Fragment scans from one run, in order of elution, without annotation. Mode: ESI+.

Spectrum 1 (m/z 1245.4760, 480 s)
491.212(22)
536.243(52)
537.239(23)
621.228(21)
623.250(999)
624.252(368)
625.254(114)
626.259(32)

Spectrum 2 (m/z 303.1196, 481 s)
237.122(63)
250.112(73)
251.119(999)
252.118(79)
259.116(64)
264.112(117)
265.112(85)
280.127(94)
283.188(52)
289.128(150)
294.112(46)
301.138(78)
301.212(59)
303.123(59)

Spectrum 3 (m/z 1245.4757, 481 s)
536.243(40)
621.238(29)
623.251(999)
624.255(519)
625.255(100)
626.265(44)
1245.492(36)

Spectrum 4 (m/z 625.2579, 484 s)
451.213(39)
465.224(28)
466.235(32)
492.215(27)
493.258(38)
494.259(27)
503.243(31)
536.242(25)
537.248(36)
538.258(89)
565.243(46)
566.249(34)
623.250(164)
625.267(999)

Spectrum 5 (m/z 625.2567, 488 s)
475.238(81)
489.227(59)
491.203(84)
491.234(63)
492.208(61)
494.262(69)
521.245(55)
536.242(159)
538.252(116)
581.290(59)
622.237(159)
623.250(544)
623.751(98)
625.266(999)

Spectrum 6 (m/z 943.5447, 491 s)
226.951(107)
444.312(79)
554.869(76)
576.301(74)
661.307(74)
729.360(125)
729.378(86)
799.437(96)
810.565(96)
827.468(110)
869.491(179)
870.523(111)
883.500(111)
943.557(999)

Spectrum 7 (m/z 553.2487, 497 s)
208.115(75)
298.180(79)
319.080(65)
334.173(80)
336.929(61)
397.764(76)
427.248(82)
483.312(62)
497.001(77)
512.181(79)
519.843(66)
528.838(68)
551.453(68)
553.256(999)

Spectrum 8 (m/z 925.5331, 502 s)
226.951(242)
313.280(114)
350.974(114)
496.996(105)
501.108(130)
580.465(108)
631.314(161)
763.496(136)
808.527(118)
903.175(110)
922.004(999)
923.015(674)
924.008(124)
925.545(538)

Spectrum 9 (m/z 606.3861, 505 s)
184.074(234)
226.960(234)
336.918(221)
412.867(246)
507.813(208)
549.249(204)
570.337(204)
574.197(272)
591.259(234)
591.396(306)
595.905(251)
603.416(999)
604.427(425)
604.486(281)

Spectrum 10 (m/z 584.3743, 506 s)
133.084(77)
135.003(84)
256.110(70)
333.224(77)
339.285(68)
484.345(84)
518.895(67)
567.441(67)
581.352(84)
581.454(73)
581.900(116)
582.306(74)
582.398(183)
584.378(999)

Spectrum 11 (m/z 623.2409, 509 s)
146.089(401)
388.124(409)
424.919(393)
492.212(454)
519.232(658)
523.247(431)
536.244(999)
537.257(877)
565.246(545)
575.414(439)
591.375(673)
620.365(409)
620.466(409)
621.425(635)

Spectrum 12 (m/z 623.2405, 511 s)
163.155(79)
226.950(92)
273.070(72)
421.011(72)
486.857(71)
491.211(94)
521.212(75)
536.238(130)
537.232(95)
538.259(88)
605.237(94)
606.450(137)
621.415(158)
623.250(999)

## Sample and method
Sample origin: Cyanobacteria
Instrument: maXis
Preparation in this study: Cyanobacterial extracts fractionated in 96-well plates, analyzed by LC-ESI-qToF MS/MS on a maXis instrument.
This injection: method: LC-ESI-qToF MS/MS, maXis
Title: Cyanobacteria
